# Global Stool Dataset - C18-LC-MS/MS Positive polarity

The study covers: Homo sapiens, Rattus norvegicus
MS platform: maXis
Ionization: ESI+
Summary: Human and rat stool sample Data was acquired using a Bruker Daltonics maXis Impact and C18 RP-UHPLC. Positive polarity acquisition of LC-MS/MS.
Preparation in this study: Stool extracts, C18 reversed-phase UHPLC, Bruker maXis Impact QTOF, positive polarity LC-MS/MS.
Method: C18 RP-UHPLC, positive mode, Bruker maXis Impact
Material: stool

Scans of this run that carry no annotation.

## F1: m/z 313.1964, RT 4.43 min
101.0584,0.183
122.0865,0.221
126.0919,0.138
139.0462,0.100
139.0921,0.100
148.0800,0.116
151.0820,0.122
153.0516,0.105
156.0702,0.100
158.0998,0.123
167.0669,0.131
168.0856,0.167
180.1046,0.143
185.1080,0.338
190.0840,0.107
194.1256,0.217
197.0601,0.100
213.1427,1.000
214.1431,0.177
236.0904,0.108
240.1073,0.148
247.0782,0.211
248.0849,0.162
249.0880,0.126
269.0858,0.125
269.1178,0.218
277.0963,0.109
313.1993,0.331

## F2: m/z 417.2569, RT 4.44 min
110.0730,0.438
127.0906,0.286
130.0867,0.326
132.0834,0.405
133.0677,0.313
143.1179,0.470
144.0832,0.513
159.0940,1.000
163.0419,0.365
164.0774,0.362
166.0910,0.259
169.0765,0.333
180.1049,0.691
184.0715,0.267
187.0880,0.299
191.0822,0.324
192.1143,0.294
205.1016,0.671
221.0531,0.256
225.0599,0.256
227.0606,0.313
229.1324,0.269
229.1546,0.309
258.1611,0.312
271.1031,0.331
397.1628,0.263
402.1800,0.299
415.2377,0.275

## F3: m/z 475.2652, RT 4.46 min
120.0840,0.142
125.0735,0.103
129.1048,0.061
133.0668,0.060
138.0938,0.103
166.0930,0.060
171.0781,0.164
180.1054,0.590
181.1071,0.104
183.0782,0.140
184.1200,0.102
185.1681,0.071
191.0780,0.072
201.1244,0.097
219.1503,0.064
229.1581,0.119
260.1431,0.069
274.1611,0.070
290.1559,0.069
323.1284,0.057
331.1410,0.091
349.1524,0.131
350.1742,0.160
351.1785,0.081
415.2412,0.109
472.2074,0.062
473.2563,0.063
475.2653,1.000

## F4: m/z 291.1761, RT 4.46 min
96.0462,0.186
103.0571,0.250
120.0848,1.000
131.0545,0.359
136.1085,0.261
155.0898,0.207
160.0818,0.218
163.0878,0.246
164.0760,0.186
167.0504,0.179
168.1003,0.315
169.0966,0.203
172.1073,0.261
173.0753,0.222
175.8259,0.171
178.1716,0.184
192.1063,0.227
195.0182,0.212
198.1284,0.179
202.0518,0.168
210.0367,0.190
229.0821,0.209
234.1094,0.190
246.1201,0.173
246.1468,0.179
263.1396,0.266
265.1561,0.171
272.1379,0.166

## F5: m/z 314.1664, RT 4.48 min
107.0541,0.101
126.0928,1.000
133.0685,0.125
138.0961,0.128
151.0819,0.104
151.0987,0.120
160.0863,0.107
165.0732,0.106
167.0874,0.119
168.1402,0.098
173.1293,0.099
178.1291,0.108
180.1096,0.135
180.1421,0.138
185.1115,0.101
196.1350,0.300
208.1385,0.188
211.0823,0.139
213.1404,0.101
223.0910,0.120
236.1324,0.483
245.0736,0.124
253.0857,0.114
269.1144,0.131
277.0968,0.117
278.1471,0.098
312.1691,0.100
314.1710,0.110

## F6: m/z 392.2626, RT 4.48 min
103.0567,0.083
107.0518,0.085
110.0724,0.110
120.0826,1.000
121.0866,0.114
124.0774,0.076
152.0738,0.089
156.0779,0.076
159.0938,0.076
163.0383,0.081
166.0899,0.144
168.1032,0.074
180.1032,0.117
181.1030,0.077
198.0531,0.082
199.1833,0.445
200.1862,0.075
218.0922,0.086
227.1776,0.196
233.1699,0.172
234.1164,0.099
252.0909,0.075
261.1660,0.077
279.1741,0.210
280.1729,0.124
343.1503,0.088
374.2459,0.076
390.1474,0.082

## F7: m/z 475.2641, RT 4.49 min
107.0534,0.153
110.0722,0.160
116.0719,0.192
120.0838,0.228
133.0630,0.279
156.1090,0.166
168.1044,0.263
171.0791,0.180
180.1053,0.852
181.1062,0.194
182.0905,0.168
201.1248,0.295
202.1301,0.166
206.0880,0.189
217.1427,0.147
233.1700,0.311
251.1388,0.162
263.1421,0.191
265.1523,0.158
287.1429,0.212
310.1674,0.154
349.1541,0.452
350.1763,0.252
357.1835,0.274
415.2448,0.203
472.2434,0.185
473.2280,0.156
475.2655,1.000

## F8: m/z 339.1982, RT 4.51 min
122.0633,0.017
124.0779,0.013
126.0939,0.023
136.0783,0.478
137.0820,0.042
164.0741,1.000
165.0770,0.110
165.1085,0.013
182.0844,0.221
183.0873,0.013

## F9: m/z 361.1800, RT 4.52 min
110.0717,0.222
120.0835,0.385
139.0461,0.273
144.0824,0.198
154.0904,0.262
161.0763,0.203
173.0613,0.209
177.0571,0.277
181.0997,0.225
184.0822,0.214
185.0805,0.218
188.0762,0.203
189.0560,0.201
194.1230,0.200
202.0920,0.216
204.0673,1.000
204.1164,0.222
206.1206,0.207
229.1221,0.209
233.1432,0.277
259.1147,0.214
260.1502,0.302
271.0662,0.218
316.2032,0.346
344.1861,0.258
359.1672,0.363
359.2151,0.275
361.1843,0.788

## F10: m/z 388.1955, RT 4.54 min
107.0614,0.256
119.0658,0.137
133.0670,0.529
136.0785,0.141
137.0740,0.113
139.0409,0.107
163.0455,0.113
166.0901,0.126
175.1263,1.000
176.1297,0.302
180.1032,0.128
191.0740,0.481
193.1370,0.239
194.1188,0.230
209.1195,0.113
216.0750,0.129
222.1159,0.133
225.1116,0.116
226.1194,0.107
270.0931,0.109
296.1275,0.111
344.2276,0.252
368.2030,0.486
369.2018,0.204
371.1669,0.173
372.1717,0.115
386.2070,0.130
388.1912,0.463

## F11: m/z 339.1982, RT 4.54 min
121.0889,0.010
122.0616,0.017
124.0781,0.018
126.0933,0.022
129.1042,0.011
136.0783,0.434
137.0829,0.037
164.0738,1.000
165.0766,0.126
166.0778,0.014
178.1319,0.011
180.1039,0.015
182.0841,0.219
183.0878,0.033
221.0747,0.014
319.1691,0.011

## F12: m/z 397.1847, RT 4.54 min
117.0707,0.042
118.0679,0.190
120.0838,0.040
130.0680,0.045
131.0752,0.053
144.0843,0.051
146.0988,0.045
162.0942,0.046
164.0732,0.167
168.1044,0.043
180.1047,0.049
183.1527,0.080
187.1097,0.061
188.0761,0.045
190.0903,0.615
191.0933,0.043
195.0943,0.193
196.0975,0.086
272.1344,0.312
273.1345,0.087
274.1422,0.042
295.1494,0.385
296.1537,0.062
340.1923,0.038
351.1771,0.670
352.1821,0.206
353.1811,0.048
395.2049,1.000

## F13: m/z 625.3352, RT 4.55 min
120.0827,0.211
136.0782,0.250
164.0750,0.222
166.0914,0.213
180.1064,0.622
187.1105,0.181
215.1454,0.606
229.1625,0.237
283.1498,0.215
301.1594,0.197
303.1751,0.213
305.1912,0.382
311.1425,0.226
326.1141,0.187
343.1710,1.000
344.1782,0.878
345.1805,0.357
390.1689,0.172
440.2205,0.188
464.2264,0.324
468.2667,0.309
501.2373,0.208
540.0101,0.266
609.3369,0.318
622.0421,0.683
623.0463,0.264
623.3007,0.181
625.3344,0.275

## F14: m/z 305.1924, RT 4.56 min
95.0885,0.072
108.0834,0.138
110.0997,0.024
120.0831,0.153
121.0906,0.095
122.0958,0.022
124.0782,0.171
131.0513,0.019
134.0971,0.028
138.0943,0.206
148.0792,0.021
149.0979,0.041
150.0908,0.027
158.0623,0.037
159.0466,0.050
162.0944,0.102
163.0978,0.027
166.0895,0.153
167.0969,0.042
168.1045,0.038
180.1052,1.000
181.1083,0.122
200.1463,0.021
217.1740,0.020
228.1404,0.020
244.1188,0.041
245.1694,0.140
246.1721,0.029

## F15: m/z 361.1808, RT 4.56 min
120.0829,0.229
136.1177,0.161
143.1224,0.199
146.0946,0.155
152.0721,0.197
157.1049,0.209
180.1031,0.209
201.0931,0.209
204.0692,1.000
216.1483,0.164
217.1266,0.155
220.1403,0.236
222.1244,0.187
224.1201,0.180
242.1610,0.224
243.0959,0.245
243.1181,0.203
255.1222,0.158
269.0784,0.160
271.1452,0.200
273.1267,0.229
282.1285,0.173
302.1852,0.173
303.1835,0.166
359.1645,0.232
359.2044,0.178
359.2433,0.206
361.1758,0.679

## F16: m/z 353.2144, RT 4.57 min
110.0603,0.583
117.0729,0.280
124.0790,0.426
132.0826,0.302
138.0910,0.387
139.0391,0.283
140.1094,0.374
143.0880,0.330
148.0762,0.289
165.1055,0.346
168.1061,0.297
170.1215,0.769
180.1060,0.561
192.0703,0.302
196.1004,1.000
197.1287,0.426
199.0807,0.357
207.1154,0.324
210.1141,0.294
211.0996,0.368
232.1359,0.291
258.1148,0.308
261.1469,0.349
292.1028,0.300
310.2047,0.346
333.2076,0.374
336.1315,0.439
338.1543,0.305

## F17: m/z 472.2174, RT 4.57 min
110.0751,0.122
116.0781,0.102
120.0825,0.289
133.0658,0.086
136.0789,0.152
178.1004,0.487
179.1023,0.100
180.1056,0.214
184.1085,0.115
185.1681,0.086
196.1117,1.000
197.1149,0.138
204.1070,0.160
211.1289,0.137
215.1422,0.099
219.1517,0.101
228.1307,0.102
229.1599,0.285
245.1293,0.093
246.1246,0.096
247.1496,0.092
263.1451,0.088
331.1665,0.081
347.1669,0.172
363.1728,0.082
426.2143,0.082
427.1696,0.082
472.2192,0.359

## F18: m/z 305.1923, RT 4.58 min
95.0869,0.026
106.0659,0.019
107.0765,0.018
108.0834,0.152
110.0995,0.023
120.0833,0.115
121.0908,0.118
122.0985,0.021
124.0782,0.161
125.0812,0.024
134.0979,0.020
138.0940,0.246
139.0960,0.023
148.0780,0.029
162.0947,0.114
163.0965,0.023
166.0889,0.145
167.0967,0.046
168.1040,0.026
180.1053,1.000
181.1086,0.133
200.1459,0.024
217.1733,0.036
231.1307,0.020
232.1361,0.033
245.1692,0.186
246.1743,0.024
305.1927,0.021

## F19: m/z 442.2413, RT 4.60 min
120.0826,0.089
122.0991,0.084
134.0631,0.080
136.0782,0.097
150.0571,0.309
152.0734,0.287
154.0903,0.088
166.0890,0.083
168.1045,0.188
180.1037,0.095
227.1217,0.128
228.1289,0.087
229.1363,0.170
240.1344,0.072
241.1375,0.082
259.1483,0.073
273.1642,0.054
283.1483,0.170
284.1364,0.058
293.1886,0.071
299.1432,0.142
301.1606,1.000
302.1607,0.144
317.1559,0.370
318.1578,0.083
319.1719,0.070
426.2449,0.110
442.2425,0.058

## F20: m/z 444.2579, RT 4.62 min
122.0999,0.031
126.0947,0.034
134.0620,0.068
136.0768,0.042
150.0581,0.093
152.0731,0.186
154.0886,0.102
166.0888,0.117
168.1050,0.154
180.1043,0.058
224.1103,0.042
227.1197,0.068
228.1270,0.050
229.1362,0.121
241.1362,0.068
259.1475,0.037
283.1488,0.085
286.1399,0.046
293.1908,0.050
299.1444,0.066
301.1605,1.000
302.1626,0.204
317.1559,0.112
319.1704,0.060
366.2251,0.045
426.2492,0.083
442.2466,0.037
444.2589,0.249

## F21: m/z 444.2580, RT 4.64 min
120.0840,0.112
122.0995,0.065
126.0936,0.065
134.0612,0.079
136.0778,0.120
139.0421,0.060
150.0584,0.174
150.0966,0.072
152.0730,0.337
154.0877,0.082
166.0891,0.128
168.1050,0.271
180.1046,0.084
227.1236,0.102
228.1272,0.069
229.1364,0.253
241.1365,0.102
242.1237,0.055
283.1476,0.110
293.1932,0.069
299.1486,0.106
301.1601,1.000
302.1595,0.241
317.1546,0.359
426.2485,0.065
442.2093,0.057
442.2395,0.083
444.2599,0.303

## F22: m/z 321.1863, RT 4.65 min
95.0892,0.054
108.0830,0.769
111.0567,0.109
120.0808,0.108
124.0784,0.198
138.0943,0.213
150.0946,0.081
156.1045,0.117
162.0942,0.065
166.0885,0.184
167.0951,0.077
168.1044,0.439
179.1209,0.081
180.1053,1.000
181.1086,0.079
196.1008,0.142
206.1196,0.052
216.1084,0.070
217.1138,0.053
230.1210,0.054
232.1001,0.136
244.1352,0.088
245.1692,0.255
246.1169,0.067
275.1211,0.053
276.1263,0.075
304.1609,0.112
321.1885,0.069

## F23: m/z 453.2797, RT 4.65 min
120.0838,0.108
126.0635,0.077
126.0926,0.079
162.0945,0.089
164.0722,0.094
166.0919,0.129
176.0736,0.091
180.1055,1.000
181.1088,0.178
199.1839,0.107
225.1256,0.097
237.1289,0.092
245.0965,0.076
263.1815,0.105
283.1468,0.093
291.1688,0.080
297.1271,0.082
308.1086,0.091
315.1467,0.107
318.1951,0.140
325.1869,0.077
330.1597,0.087
331.1642,0.085
336.1956,0.290
407.2934,0.091
451.2018,0.148
451.3001,0.076
453.2837,0.210

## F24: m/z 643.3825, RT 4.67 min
108.0832,0.022
121.0891,0.016
124.0772,0.014
136.0827,0.014
138.0933,0.064
156.0770,0.014
164.0727,0.070
166.0895,0.251
167.0941,0.043
168.1057,0.076
169.1075,0.018
171.1133,0.012
180.1051,0.627
181.1085,0.082
182.0844,0.111
182.1131,0.022
185.1304,0.018
187.1111,0.012
196.0913,0.016
229.1231,0.018
229.1565,0.014
245.1694,0.175
246.1734,0.048
287.1797,0.035
305.1917,1.000
306.1930,0.202
307.1969,0.026
361.1786,0.027

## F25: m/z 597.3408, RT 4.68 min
120.0831,0.069
130.0900,0.070
136.0750,0.095
166.0882,0.237
168.1045,0.124
180.1044,0.313
182.0859,0.073
200.1402,0.070
213.0940,0.090
290.1385,0.096
292.1017,0.072
305.1476,0.078
305.1940,0.177
306.1870,0.070
343.1664,0.091
344.1798,0.142
345.1881,0.839
346.1919,0.290
361.1828,0.070
398.1484,0.070
413.1364,0.070
470.2746,0.542
471.2797,0.234
472.2537,0.917
473.2572,0.250
547.2617,0.069
595.3193,0.075
597.3441,1.000

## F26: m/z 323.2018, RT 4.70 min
95.0880,0.052
107.0765,0.029
108.0833,0.698
109.0854,0.074
110.0983,0.047
120.0827,0.090
121.0909,0.046
122.0988,0.050
124.0781,0.087
138.0930,0.214
139.0941,0.033
150.0935,0.060
156.1045,0.130
162.0931,0.072
166.0886,0.202
167.0953,0.033
168.1045,0.447
169.1075,0.041
180.1048,1.000
181.1071,0.113
196.1021,0.048
198.1146,0.029
217.1726,0.029
218.1223,0.041
231.1294,0.035
245.1684,0.215
246.1714,0.042
305.1923,0.069

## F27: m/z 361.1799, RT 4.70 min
124.0805,0.271
131.0897,0.313
133.0687,0.364
135.1175,0.281
148.0794,0.259
150.0931,0.289
163.0401,0.369
178.0890,0.333
181.1063,0.279
187.0754,0.379
202.1395,0.281
204.0638,0.667
209.0691,0.262
222.1154,0.777
228.1478,0.262
231.1228,0.257
242.1247,0.386
246.1143,0.259
254.0883,0.269
263.1315,0.271
271.1024,0.259
273.1253,0.311
274.1432,0.323
296.1874,0.269
331.1718,0.372
345.1540,0.335
359.2376,0.286
361.1779,1.000

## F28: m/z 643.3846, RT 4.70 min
110.0775,0.032
120.0829,0.036
129.1034,0.028
136.0775,0.032
138.0929,0.061
142.0907,0.034
159.1006,0.031
166.0888,0.250
168.1054,0.080
180.1048,0.701
181.1086,0.128
182.0845,0.056
185.1301,0.056
215.1460,0.044
229.1240,0.041
245.1701,0.231
246.1681,0.048
287.1783,0.041
295.1051,0.031
304.1653,0.037
305.1910,1.000
306.1925,0.240
307.1974,0.057
337.1739,0.045
369.0677,0.031
442.2222,0.035
536.7428,0.035
641.2501,0.031

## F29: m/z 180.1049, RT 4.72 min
91.0560,0.132
93.0589,0.037
95.0620,0.047
106.0096,0.042
106.0658,0.039
107.0559,0.061
107.0746,0.044
108.0448,0.040
108.0825,0.108
117.0608,0.043
119.0630,0.035
120.0829,0.140
121.0558,0.042
121.0909,0.093
122.0628,0.047
125.9708,0.047
128.9939,0.041
134.1030,0.044
135.1059,0.039
136.0247,0.036
136.0779,1.000
136.1035,0.049
138.1005,0.054
147.0835,0.038
163.0764,0.041
164.0734,0.215
175.0278,0.041
176.1050,0.038

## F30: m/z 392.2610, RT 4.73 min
103.0563,0.042
120.0831,1.000
121.0872,0.088
148.1146,0.049
159.1145,0.044
160.0789,0.040
161.0625,0.045
162.0947,0.044
165.0547,0.039
166.0894,0.066
177.0593,0.039
180.1053,0.182
186.0959,0.041
191.0658,0.042
199.0969,0.042
201.1302,0.041
204.1036,0.046
213.1010,0.047
233.1678,0.264
234.1668,0.049
245.1904,0.041
246.0782,0.039
246.1068,0.048
261.1663,0.074
302.1604,0.040
330.1537,0.039
390.1876,0.046
390.2417,0.039

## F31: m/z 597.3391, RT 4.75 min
133.0650,0.026
136.0783,0.026
164.0741,0.044
166.0872,0.069
167.0849,0.027
180.1041,0.292
187.0724,0.035
258.1128,0.074
259.1122,0.029
290.1386,0.146
291.1467,0.038
292.1017,0.309
293.1049,0.044
344.1746,0.043
345.1868,0.697
346.1879,0.143
442.2482,0.047
452.1691,0.026
470.1935,0.026
470.2751,0.437
471.2809,0.100
471.3533,0.026
472.2521,0.839
473.2565,0.323
474.2542,0.069
563.3208,0.027
595.3153,0.037
597.3410,1.000

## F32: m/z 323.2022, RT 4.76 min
91.0564,0.045
93.0629,0.048
95.0880,0.050
96.0476,0.079
107.0764,0.044
108.0834,0.767
109.0842,0.063
120.0833,0.123
121.0876,0.060
122.0997,0.074
124.0772,0.243
138.0932,0.273
150.0923,0.166
156.1048,0.193
162.0945,0.055
166.0888,0.268
167.0941,0.048
168.1039,0.562
180.1043,1.000
181.1081,0.120
196.0981,0.078
198.1176,0.045
218.1184,0.078
232.1378,0.060
245.1688,0.312
246.1719,0.068
305.1899,0.065
323.2018,0.117

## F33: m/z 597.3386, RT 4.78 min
126.0945,0.056
128.0740,0.044
129.1014,0.043
136.0726,0.043
166.0885,0.097
168.1058,0.072
180.1048,0.217
181.1055,0.100
206.1279,0.044
229.1553,0.063
275.0939,0.049
290.1393,0.081
291.1439,0.048
292.1002,0.568
293.1052,0.072
296.1228,0.047
312.1475,0.045
345.1869,0.671
346.1900,0.183
470.1823,0.079
470.2721,0.445
471.2723,0.119
472.2528,0.838
473.2553,0.219
474.2562,0.064
595.2874,0.053
595.3275,0.046
597.3393,1.000

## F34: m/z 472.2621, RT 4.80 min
110.0745,0.022
166.0896,0.020
168.0790,0.043
168.1001,0.020
169.1044,0.021
175.1214,0.020
180.1052,0.066
182.0956,0.070
198.0935,0.019
215.1242,0.021
285.1651,0.023
288.1617,0.023
291.0857,0.022
301.1722,0.086
302.1765,0.024
303.1813,0.027
306.1422,0.024
309.0909,0.035
329.1661,0.050
330.1682,0.024
333.1588,0.019
345.1870,0.079
346.1887,0.041
347.1772,1.000
348.1801,0.229
349.1791,0.026
454.2498,0.033
472.2631,0.205

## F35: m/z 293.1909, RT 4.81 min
108.0826,0.147
119.0857,0.145
130.0670,0.209
130.0991,0.151
144.0186,0.194
149.1128,0.181
152.0867,0.154
154.0365,0.147
157.1033,0.230
170.0874,0.164
171.0220,0.147
174.1032,0.166
175.0878,0.166
177.0443,0.164
180.1051,0.145
196.1084,0.154
221.0940,0.204
229.0870,0.185
232.0327,0.404
241.0213,0.189
246.0469,1.000
247.0529,0.490
249.0985,0.151
251.0668,0.156
264.1398,0.187
267.0974,0.168
277.1242,0.162
279.0235,0.251

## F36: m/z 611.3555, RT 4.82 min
124.0782,0.053
126.0938,0.027
142.0878,0.063
166.0890,0.070
178.0880,0.015
180.1040,0.074
181.1066,0.016
285.1653,0.015
303.1758,0.018
319.1688,0.023
327.1747,0.016
343.1711,0.032
344.1765,0.059
345.1870,0.949
346.1901,0.210
347.1918,0.037
468.2589,0.018
469.2581,0.010
470.2740,1.000
471.2765,0.337
472.2799,0.056
484.2485,0.011
486.2688,0.653
487.2710,0.227
488.2729,0.028
593.3430,0.024
609.3383,0.035
611.3550,0.811

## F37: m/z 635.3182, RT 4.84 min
136.0781,0.041
159.0950,0.040
168.0630,0.028
180.1051,0.074
185.1280,0.036
229.1525,0.035
286.1502,0.041
290.1460,0.030
293.1908,0.041
301.0760,0.031
314.1643,0.031
330.1518,0.037
343.1702,1.000
344.1750,0.358
345.1790,0.081
391.1787,0.031
400.1234,0.058
439.2014,0.030
466.2463,0.067
467.2478,0.070
468.2495,0.066
510.2284,0.055
511.2308,0.063
512.2534,0.046
557.2599,0.028
632.3041,0.041
633.3411,0.077
635.3169,0.231

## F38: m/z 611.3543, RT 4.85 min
108.0827,0.025
124.0768,0.039
126.0937,0.057
142.0882,0.090
166.0878,0.100
178.0911,0.028
180.1040,0.101
303.1769,0.032
319.1736,0.024
327.1763,0.038
343.1727,0.066
344.1774,0.111
345.1864,0.940
346.1907,0.195
347.1941,0.036
466.2454,0.030
468.2578,0.059
469.2563,0.031
470.2728,1.000
471.2747,0.305
472.2782,0.059
484.2498,0.082
486.2679,0.717
487.2704,0.235
488.2714,0.069
594.3508,0.031
609.3380,0.078
611.3544,0.973

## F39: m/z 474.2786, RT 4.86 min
133.0652,0.117
136.0715,0.111
159.1198,0.097
164.0825,0.613
165.0871,0.091
168.0792,0.189
168.1027,0.199
170.0956,0.191
180.1035,0.480
181.1057,0.094
182.0950,1.000
183.0965,0.138
184.0658,0.116
190.0582,0.098
208.0980,0.100
248.1460,0.100
257.0670,0.097
301.1689,0.103
315.2427,0.096
347.1793,0.414
348.1834,0.123
349.1865,0.138
352.0964,0.099
428.2291,0.120
429.1723,0.099
457.2613,0.105
472.2543,0.214
474.2778,0.478

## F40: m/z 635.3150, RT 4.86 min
120.0820,0.107
126.0940,0.087
151.0393,0.088
152.0708,0.123
166.0897,0.148
180.1048,0.361
186.0957,0.089
228.1381,0.089
229.1563,0.133
245.1422,0.087
278.1042,0.086
307.1752,0.105
329.1575,0.107
343.1698,1.000
344.1782,0.722
345.1693,0.108
400.1286,0.096
448.2184,0.090
477.2058,0.086
495.2314,0.131
502.2149,0.097
509.2136,0.091
510.2201,0.198
511.2365,0.092
512.2390,0.103
618.2830,0.086
633.3396,0.178
635.3164,0.334

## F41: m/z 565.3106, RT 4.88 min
120.0846,0.039
133.0672,0.037
168.1053,0.048
180.0522,0.032
180.1040,0.153
181.0540,0.039
208.0928,0.028
257.1331,0.038
260.1176,0.044
262.0891,0.087
263.1455,0.039
270.0999,0.038
271.0970,0.034
271.1482,0.969
272.1546,1.000
273.1579,0.172
383.1649,0.028
395.2221,0.051
396.2296,0.053
397.2403,0.084
398.2478,0.029
423.2008,0.033
438.1980,0.031
439.2179,0.037
440.2225,0.300
441.2310,0.073
563.2888,0.062
565.3113,0.378

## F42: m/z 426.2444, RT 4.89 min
103.0558,0.134
120.0827,1.000
121.0862,0.201
126.0915,0.141
130.0673,0.123
132.1045,0.108
153.0705,0.104
164.0368,0.114
180.1037,0.233
205.1016,0.115
211.1568,0.107
225.1054,0.123
232.1262,0.122
233.1699,0.186
242.1233,0.099
243.1133,0.189
245.0835,0.173
266.1557,0.097
267.1265,0.100
267.1473,0.147
292.0832,0.106
300.1489,0.127
303.1336,0.241
350.2224,0.098
356.1758,0.106
365.1501,0.112
406.2118,0.139
424.3073,0.106

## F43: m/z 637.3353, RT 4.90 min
271.1482,0.018
329.1554,0.012
343.1716,0.302
344.1800,1.000
345.1825,0.183
346.1841,0.026
468.2564,0.022
469.2657,0.163
470.2690,0.059
471.2724,0.011
512.2491,0.104
513.2513,0.042
637.3366,0.405

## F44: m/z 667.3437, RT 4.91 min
120.0842,0.147
168.1089,0.085
175.1237,0.085
180.1059,0.267
215.1408,0.158
229.1218,0.161
305.1884,0.107
319.1766,0.082
343.1724,0.269
344.1768,0.167
345.1820,0.091
373.1797,0.218
376.1898,0.115
386.1852,0.086
438.2052,0.174
439.2155,0.088
452.2253,0.108
466.2405,1.000
467.2471,0.912
468.2523,0.400
469.2572,0.142
499.2724,0.159
510.2345,0.182
554.2620,0.091
635.3211,0.501
636.3143,0.212
664.3969,0.086
665.2471,0.094

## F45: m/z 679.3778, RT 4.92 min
120.0833,0.316
133.0676,0.459
159.0912,0.253
180.1036,0.650
183.1508,0.308
187.1116,0.503
196.1034,0.286
206.1194,0.268
207.1183,0.835
215.1450,0.256
231.0980,0.308
235.1124,0.405
263.1083,0.330
263.1413,0.346
271.1055,0.270
289.1434,0.256
302.1550,0.392
303.1730,0.294
305.1854,0.253
306.1618,0.362
334.1535,0.296
350.1388,1.000
351.1443,0.272
421.2213,0.256
449.2073,0.712
548.2899,0.286
676.2930,0.261
677.4019,0.372

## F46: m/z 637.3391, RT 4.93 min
271.1479,0.034
285.1628,0.012
329.1538,0.018
343.1722,0.505
344.1812,1.000
344.7871,0.015
345.1825,0.309
346.1842,0.041
468.2578,0.028
469.2656,0.208
470.2694,0.084
471.2735,0.013
512.2484,0.151
513.2522,0.055
637.3365,0.428

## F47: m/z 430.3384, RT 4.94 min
120.0828,0.174
130.0656,0.172
132.0840,0.140
141.1026,0.253
144.0842,0.149
145.0773,0.153
157.0957,0.134
159.0934,1.000
168.1032,0.133
170.0638,0.144
175.0819,0.149
180.1040,0.372
181.1004,0.145
187.0885,0.195
190.0932,0.180
198.1338,0.146
200.1409,0.158
227.1577,0.141
234.0790,0.160
235.1110,0.151
253.1017,0.168
255.2176,0.183
272.1825,0.186
273.1766,0.177
273.2273,0.184
301.1584,0.149
370.1765,0.139
428.1939,0.129

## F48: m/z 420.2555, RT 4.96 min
108.0823,0.047
122.0980,0.032
126.0939,0.076
128.0729,0.114
150.0929,0.032
161.1214,0.043
162.1277,0.057
168.1048,0.168
174.1297,0.457
175.1328,0.091
180.1037,0.076
182.1190,0.039
188.1469,0.040
190.1622,0.059
191.1587,0.034
194.1189,0.032
206.1220,0.038
216.1404,0.122
234.1521,1.000
235.1539,0.169
250.1491,0.045
293.1913,0.093
295.1695,0.154
296.1674,0.033
299.2144,0.038
359.2365,0.091
360.2396,0.040
420.2534,0.039

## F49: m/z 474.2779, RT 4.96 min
108.0854,0.015
127.0973,0.010
136.0892,0.145
137.0909,0.022
150.0920,0.013
168.1029,0.038
170.0946,0.059
180.1042,0.072
181.1070,0.019
182.0949,1.000
183.0981,0.126
184.1001,0.014
199.1837,0.011
317.1554,0.012
333.1478,0.014
346.1342,0.058
347.1308,0.031
347.1709,0.010
348.1407,0.011
472.2077,0.015
472.2525,0.013
474.2778,0.120

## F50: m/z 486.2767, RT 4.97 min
152.0723,0.010
164.0831,0.019
166.0881,0.017
168.0647,0.010
168.1052,0.011
178.1009,0.049
180.1031,0.027
182.0946,0.057
192.0790,0.013
194.0841,0.012
196.1105,0.153
229.1559,0.010
288.1608,0.012
301.1683,0.026
303.1700,0.014
304.1663,0.014
343.1813,0.099
344.1844,0.024
345.1489,0.044
359.2018,0.025
360.1896,0.021
361.1923,1.000
362.1954,0.242
363.1980,0.042
468.2720,0.011
484.2926,0.012
486.2786,0.270

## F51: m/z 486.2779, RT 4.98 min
110.0734,0.022
120.0827,0.020
126.0923,0.025
164.0808,0.015
166.0882,0.019
168.1063,0.014
178.0983,0.071
180.1045,0.082
182.0935,0.063
184.1097,0.021
196.1108,0.138
197.1099,0.021
233.1349,0.014
287.1585,0.019
301.1666,0.018
343.1821,0.092
344.1824,0.025
345.1507,0.036
346.1490,0.017
359.2015,0.345
360.2029,0.086
361.1934,1.000
362.1944,0.231
362.2483,0.015
363.1993,0.047
364.1814,0.013
484.2898,0.071
486.2778,0.232
